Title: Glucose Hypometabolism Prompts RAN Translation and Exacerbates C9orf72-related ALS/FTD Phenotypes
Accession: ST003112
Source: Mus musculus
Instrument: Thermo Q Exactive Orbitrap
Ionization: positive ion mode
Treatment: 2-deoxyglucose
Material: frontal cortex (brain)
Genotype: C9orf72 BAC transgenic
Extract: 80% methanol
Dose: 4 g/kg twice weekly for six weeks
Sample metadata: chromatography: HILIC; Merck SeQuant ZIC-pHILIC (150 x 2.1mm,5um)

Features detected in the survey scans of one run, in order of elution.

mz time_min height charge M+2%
302.232 2.88 3.2e4 - -
256.226 2.88 2.6e4 - -
242.211 2.88 2.6e4 - -
308.257 2.90 4.3e5 1 -
226.179 2.90 3.1e5 - -
245.185 2.90 3.0e5 - -
200.200 2.90 2.4e5 1 -
220.205 2.90 2.1e5 1 -
288.216 2.90 1.7e5 - -
183.076 2.90 1.5e5 - -
266.172 2.90 1.3e5 - -
305.152 2.90 1.2e5 - -
172.205 2.90 9.7e4 - -
142.086 2.90 9.4e4 - -
377.315 2.90 9.4e4 1 -
302.243 2.90 8.4e4 - -
322.273 2.90 7.5e4 - -
252.159 2.90 7.2e4 - -
198.185 2.90 6.9e4 - -
402.284 2.90 6.0e4 - -
287.232 2.90 4.8e4 - -
181.133 2.90 4.5e4 - -
142.159 2.90 4.3e4 - -
208.205 2.90 4.2e4 - -
360.273 2.90 4.0e4 - -
296.134 2.90 3.9e4 - -
258.242 2.90 3.6e4 - -
320.257 2.90 3.6e4 - -
300.216 2.90 3.4e4 - -
375.300 2.90 3.3e4 - -
388.268 2.90 3.3e4 - -
246.206 2.90 3.3e4 - -
255.169 2.90 3.1e4 - -
161.070 2.90 2.9e4 - -
160.096 2.90 2.5e4 - -
111.091 2.92 3.6e5 - -
169.133 2.92 2.9e5 - -
278.247 2.92 2.4e5 1 -
516.298 2.92 2.2e5 1 -
165.102 2.92 2.0e5 - -
480.276 2.92 1.6e5 1 -
112.075 2.92 1.5e5 - -
538.279 2.92 1.3e5 1 -
498.287 2.92 1.3e5 1 -
120.080 2.92 1.1e5 - -
89.059 2.92 9.6e4 - -
226.216 2.92 8.8e4 - -
232.205 2.92 7.8e4 - -
144.102 2.92 7.4e4 - -
248.200 2.92 6.9e4 - -
133.086 2.92 6.9e4 - -
197.128 2.92 6.3e4 - -
342.238 2.92 6.2e4 - -
154.086 2.92 5.9e4 - -
306.242 2.92 5.0e4 - -
258.206 2.92 4.8e4 - -
171.076 2.92 4.3e4 - -
174.112 2.92 4.0e4 - -
202.143 2.92 3.9e4 - -
560.261 2.92 3.8e4 - -
241.203 2.92 3.5e4 - -
227.138 2.92 3.3e4 - -
196.133 2.92 3.2e4 - -
276.231 2.92 3.0e4 - -
531.309 2.92 2.8e4 - -
323.108 2.95 1.5e5 - -
262.216 2.95 8.9e4 - -
274.200 2.95 5.7e4 - -
332.242 2.95 5.4e4 - -
248.163 2.95 5.4e4 - -
265.154 2.95 4.2e4 - -
515.314 2.95 3.8e4 - -
335.221 2.95 2.8e4 - -
298.185 2.95 2.6e4 - -
323.224 2.97 1.7e5 - -
230.174 2.97 1.3e5 - -
294.242 2.97 1.2e5 - -
217.107 2.97 7.3e4 - -
239.138 2.97 4.3e4 - -
199.144 2.97 3.3e4 - -
353.231 2.97 3.2e4 - -
187.107 2.97 3.0e4 - -
238.143 2.97 2.8e4 - -
190.107 2.97 2.7e4 - -
228.159 2.97 2.5e4 - -
206.138 2.99 6.6e4 - -
218.190 2.99 4.4e4 - -
234.184 3.01 6.1e4 - -
292.226 3.03 2.9e4 - -
142.097 3.03 2.6e4 - -
206.190 3.08 4.6e5 1 -
298.096 3.12 4.6e5 1 -
144.927 3.12 4.9e4 - -
322.909 3.14 3.0e4 - -
76.039 3.14 2.9e4 - -
260.185 3.21 1.9e5 - -
244.932 3.21 2.6e4 - -
231.170 3.23 5.3e4 - -
123.050 3.25 1.4e5 - -
109.076 3.25 3.0e4 - -
123.050 3.31 1.9e5 - -
273.166 3.31 4.2e4 - -
261.188 3.31 2.7e4 - -
184.060 3.33 2.6e5 1 -
215.157 3.33 2.1e5 - -
211.126 3.33 4.8e4 - -
146.980 3.35 2.4e5 - -
220.169 3.35 1.1e5 1 -
276.026 3.35 6.6e4 - -
131.118 3.35 4.2e4 - -
79.021 3.35 4.0e4 - -
199.990 3.35 3.9e4 - -
204.174 3.35 2.7e4 - -
166.049 3.37 3.3e4 - -
158.964 3.37 3.2e4 - -
185.114 3.37 3.0e4 - -
132.065 3.37 2.7e4 - -
119.060 3.39 1.5e5 - -
172.169 3.39 1.1e5 - -
377.228 3.39 3.9e4 - -
165.136 3.39 2.6e4 - -
120.065 3.41 9.5e4 - -
158.081 3.41 2.8e4 - -
524.002 3.41 2.8e4 - -
464.967 3.43 3.0e4 - -
138.066 3.43 2.5e4 - -
123.059 3.45 3.6e5 - -
104.070 3.45 3.4e5 - -
165.113 3.45 9.7e4 - -
148.060 3.45 4.9e4 - -
123.050 3.48 4.7e5 - -
192.174 3.48 1.6e5 - -
125.059 3.48 1.5e5 - -
144.065 3.48 1.3e5 - -
80.049 3.48 1.1e5 - -
79.041 3.48 5.7e4 - -
234.161 3.48 5.1e4 - -
185.092 3.48 4.6e4 - -
84.044 3.48 3.7e4 - -
236.200 3.50 2.2e5 1 -
144.174 3.50 1.0e5 - -
684.200 3.50 4.5e4 - -
75.100 3.50 2.5e4 - -
216.159 3.52 4.6e4 - -
230.247 3.52 4.4e4 - -
393.296 3.52 3.1e4 - -
257.149 3.52 2.8e4 - -
161.092 3.54 3.8e5 1 -
177.065 3.54 1.2e5 - -
123.062 3.54 7.7e4 - -
400.243 3.54 4.9e4 - -
264.195 3.54 4.9e4 - -
124.061 3.54 4.6e4 - -
194.190 3.54 3.4e4 - -
136.039 3.54 3.4e4 - -
123.069 3.54 3.1e4 - -
160.096 3.54 2.8e4 - -
193.177 3.54 2.8e4 - -
321.165 3.54 2.7e4 - -
240.231 3.54 2.7e4 - -
98.060 3.54 2.7e4 - -
280.226 3.56 3.5e5 1 -
154.049 3.56 1.2e5 - -
175.047 3.58 5.4e4 - -
97.039 3.58 4.4e4 - -
140.143 3.58 2.8e4 - -
206.153 3.60 7.3e4 - -
187.180 3.60 2.9e4 - -
115.050 3.60 2.7e4 - -
235.118 3.62 4.2e4 - -
127.050 3.62 3.5e4 - -
202.180 3.62 2.5e4 - -
137.071 3.64 9.9e4 - -
150.077 3.64 6.5e4 - -
150.127 3.64 6.4e4 - -
278.210 3.64 6.2e4 - -
152.143 3.64 2.5e4 - -
150.058 3.67 1.5e5 - -
143.117 3.67 6.7e4 - -
190.158 3.67 2.8e4 - -
158.190 3.69 4.7e4 - -
191.081 3.69 4.2e4 - -
260.257 3.69 3.0e4 - -
200.237 3.69 2.5e4 - -
167.092 3.71 2.1e5 1 21
117.102 3.71 4.7e4 - -
162.112 3.71 4.0e4 - -
186.185 3.73 1.0e5 - -
178.158 3.75 1.6e5 - -
127.086 3.78 3.1e5 1 -
147.076 3.78 2.5e5 - -
170.092 3.78 1.7e5 - -
169.058 3.80 2.9e4 - -
185.128 3.80 2.6e4 - -
141.102 3.82 3.5e5 1 -
133.076 3.82 7.0e4 - -
224.127 3.82 4.2e4 - -
154.097 3.82 3.2e4 - -
207.123 3.84 2.7e5 - -
148.096 3.84 1.9e5 - -
186.221 3.84 3.4e4 - -
126.055 3.87 1.6e5 - -
296.221 3.91 3.3e4 - -
218.153 3.91 3.0e4 - -
188.091 3.91 2.6e4 - -
134.060 3.91 2.5e4 - -
166.097 3.98 1.6e5 - -
208.127 3.98 3.4e4 - -
193.108 3.98 3.1e4 - -
266.210 4.00 4.0e5 1 -
192.138 4.00 5.6e4 - -
100.039 4.02 4.7e4 - -
86.023 4.07 3.6e4 - -
140.081 4.09 9.3e4 - -
112.112 4.09 7.6e4 - -
118.122 4.11 1.5e5 - -
202.216 4.11 5.4e4 - -
191.121 4.13 3.3e4 - -
188.143 4.13 3.3e4 - -
212.102 4.13 3.2e4 - -
256.132 4.16 7.1e4 - -
125.107 4.16 5.5e4 - -
165.146 4.18 3.6e4 - -
246.242 4.18 3.1e4 - -
138.127 4.18 2.8e4 - -
157.169 4.18 2.6e4 - -
170.081 4.20 7.8e4 - -
120.055 4.22 8.6e4 - -
146.018 4.22 3.6e4 - -
164.143 4.25 3.1e5 - -
174.148 4.25 1.7e5 1 -
136.112 4.25 1.4e5 1 -
253.198 4.25 3.4e4 - -
75.055 4.25 3.2e4 - -
244.932 4.25 2.6e4 - -
129.102 4.27 4.8e4 - -
149.071 4.36 9.3e4 - -
582.369 4.36 2.5e4 - -
328.211 4.38 2.6e5 1 -
252.195 4.38 2.0e5 - -
130.153 4.43 5.3e4 - -
295.164 4.43 2.8e4 - -
178.122 4.45 2.6e5 1 -
162.127 4.45 7.2e4 - -
252.108 4.47 2.0e5 - -
167.081 4.47 8.4e4 - -
358.206 4.47 2.7e4 - -
122.060 4.49 5.3e4 - -
130.152 4.49 2.6e4 - -
113.071 4.52 1.0e5 - -
217.154 4.52 3.7e4 - -
191.081 4.54 2.5e4 - -
166.122 4.56 3.0e4 - -
116.070 4.58 3.6e5 - -
145.097 4.58 8.5e4 - -
130.154 4.58 8.2e4 - -
99.055 4.58 6.4e4 - -
176.143 4.58 3.9e4 - -
121.064 4.61 2.7e4 - -
162.008 4.61 2.5e4 - -
186.127 4.63 5.0e4 - -
184.108 4.63 2.6e4 - -
128.081 4.65 2.6e4 - -
118.122 4.67 3.3e5 1 -
155.053 4.67 7.8e4 - -
162.076 4.67 5.0e4 - -
162.058 4.67 3.1e4 - -
156.998 4.67 3.0e4 - -
244.153 4.70 8.8e4 - -
133.072 4.70 4.1e4 - -
257.148 4.70 2.6e4 - -
199.079 4.72 8.7e4 - -
155.154 4.72 4.4e4 - -
266.138 4.72 4.2e4 - -
264.158 4.72 4.0e4 - -
179.994 4.72 3.0e4 - -
137.045 4.74 1.4e5 - -
319.064 4.74 7.7e4 - -
297.082 4.76 1.9e5 - -
257.110 4.76 3.5e4 - -
194.153 4.78 2.8e5 1 -
447.213 4.78 1.9e5 1 -
174.185 4.78 5.7e4 - -
139.017 4.78 5.2e4 - -
308.206 4.78 4.9e4 - -
406.186 4.78 4.8e4 - -
200.106 4.78 4.6e4 - -
208.132 4.78 4.5e4 - -
280.175 4.78 3.0e4 - -
240.101 4.81 3.4e5 1 -
293.170 4.81 2.2e5 1 -
284.163 4.81 9.8e4 - -
446.216 4.81 5.2e4 - -
247.096 4.81 4.1e4 - -
199.096 4.81 4.0e4 - -
411.141 4.81 3.7e4 - -
146.081 4.81 3.7e4 - -
273.072 4.83 4.6e5 1 7
201.138 4.83 1.2e5 - -
174.127 4.83 1.0e5 - -
111.044 4.83 5.1e4 - -
155.070 4.85 2.1e5 1 -
232.168 4.85 8.8e4 - -
257.087 4.85 3.7e4 - -
279.080 4.85 3.7e4 - -
159.076 4.85 2.5e4 - -
314.180 4.87 5.7e4 - -
283.102 4.87 3.7e4 - -
198.127 4.87 3.3e4 - -
222.004 4.89 8.3e4 - -
226.047 4.89 2.6e4 - -
377.144 4.94 8.2e4 - -
151.061 4.94 6.8e4 - -
170.128 4.94 5.0e4 - -
131.156 4.94 4.8e4 - -
262.981 4.94 3.2e4 - -
161.117 4.94 3.1e4 - -
266.174 4.94 2.9e4 - -
182.190 4.96 3.0e4 - -
190.122 4.98 5.6e4 - -
193.133 4.98 4.0e4 - -
864.035 4.98 3.2e4 - -
210.112 5.00 1.3e5 - -
182.031 5.00 9.3e4 - -
232.169 5.00 9.1e4 - -
148.112 5.00 5.0e4 - -
180.044 5.00 4.9e4 - -
176.139 5.00 3.2e4 - -
115.123 5.00 3.0e4 - -
165.102 5.00 2.8e4 - -
167.048 5.00 2.7e4 - -
244.169 5.00 2.7e4 - -
211.143 5.00 2.5e4 - -
74.060 5.02 1.3e5 - -
329.004 5.02 5.3e4 - -
157.097 5.02 4.5e4 - -
211.180 5.02 4.1e4 - -
218.153 5.02 3.2e4 - -
192.114 5.02 2.8e4 - -
316.079 5.02 2.5e4 - -
200.022 5.04 5.3e4 - -
83.057 5.04 4.8e4 - -
184.111 5.04 4.7e4 - -
170.153 5.04 4.7e4 - -
203.154 5.04 4.3e4 - -
185.021 5.04 3.7e4 - -
113.107 5.04 3.5e4 - -
537.164 5.04 3.4e4 - -
230.084 5.04 3.1e4 - -
173.128 5.04 2.9e4 - -
372.076 5.06 3.1e5 1 -
223.057 5.06 7.3e4 - -
111.091 5.06 6.5e4 - -
136.054 5.06 6.2e4 - -
216.195 5.06 5.5e4 - -
154.122 5.06 5.4e4 - -
758.218 5.06 4.8e4 1 -
132.076 5.06 4.5e4 - -
168.945 5.06 3.8e4 - -
493.983 5.06 3.6e4 - -
150.127 5.08 3.4e5 1 -
164.106 5.08 1.8e5 - -
218.211 5.08 1.2e5 - -
311.113 5.08 1.2e5 - -
203.138 5.08 1.2e5 - -
143.117 5.08 8.4e4 - -
103.086 5.08 7.5e4 - -
371.079 5.08 7.0e4 - -
116.143 5.08 6.5e4 - -
295.102 5.08 5.5e4 - -
312.129 5.08 5.1e4 - -
263.138 5.08 5.0e4 - -
187.107 5.08 4.1e4 - -
144.138 5.11 3.9e5 - -
200.164 5.11 7.5e4 - -
140.070 5.11 4.8e4 - -
248.163 5.11 4.6e4 - -
173.091 5.11 3.8e4 - -
124.112 5.13 1.5e5 - -
233.151 5.13 4.9e4 - -
160.169 5.13 4.1e4 - -
188.127 5.14 1.0e5 - -
448.073 5.14 8.7e4 - -
242.112 5.14 8.2e4 - -
73.028 5.14 7.5e4 - -
188.200 5.14 2.7e4 - -
268.131 5.16 2.4e5 - -
140.143 5.16 1.1e5 - -
103.131 5.16 6.4e4 - -
567.024 5.16 5.8e4 - -
170.117 5.16 5.7e4 - -
818.266 5.16 2.7e4 - -
160.133 5.18 2.6e5 - -
192.137 5.18 1.7e5 - -
461.179 5.18 8.9e4 - -
128.081 5.18 3.1e4 - -
290.084 5.20 4.6e5 - -
542.188 5.20 2.3e5 - -
633.167 5.20 1.8e5 1 -
160.061 5.20 1.3e5 - -
